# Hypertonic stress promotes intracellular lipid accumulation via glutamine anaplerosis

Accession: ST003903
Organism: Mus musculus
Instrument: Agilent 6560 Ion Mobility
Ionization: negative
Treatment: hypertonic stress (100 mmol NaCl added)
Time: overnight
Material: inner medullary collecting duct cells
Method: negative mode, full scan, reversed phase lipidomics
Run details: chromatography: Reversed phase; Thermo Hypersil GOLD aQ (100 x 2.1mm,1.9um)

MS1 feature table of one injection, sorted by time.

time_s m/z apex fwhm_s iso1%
451 666.510 1.4e4 12 57
451 459.229 1.3e4 25 -
451 994.589 1.3e4 7 62
451 489.273 1.2e4 27 -
451 139.007 1.2e4 27 -
451 415.232 1.1e4 30 -
451 629.032 1.1e4 240 -
451 387.202 1.0e4 29 -
451 357.190 9.6e3 30 -
451 273.098 9.3e3 7 -
451 287.117 9.3e3 25 -
451 321.012 9.2e3 17 -
451 199.004 8.8e3 22 -
451 447.223 8.7e3 24 -
451 695.035 8.5e3 110 -
451 521.022 8.4e3 99 -
451 331.176 8.3e3 28 -
451 859.053 7.8e3 176 -
451 327.173 7.8e3 5 -
451 469.389 7.7e3 22 -
451 511.435 7.7e3 20 -
451 145.051 7.7e3 7 -
452 165.019 2.3e4 10 -
452 297.153 1.4e4 13 -
452 551.379 1.2e4 8 -
452 339.200 1.2e4 9 -
452 431.228 1.1e4 28 -
452 671.037 1.0e4 321 -
452 129.976 1.0e4 22 -
452 497.421 9.3e3 10 -
452 459.018 9.1e3 192 -
452 445.243 8.9e3 8 -
452 381.175 8.5e3 6 -
452 731.042 8.1e3 143 -
452 129.055 8.1e3 11 -
452 461.237 7.9e3 30 -
453 281.001 1.3e4 79 -
453 625.033 1.1e4 321 -
453 373.186 1.1e4 28 -
453 369.007 1.1e4 37 -
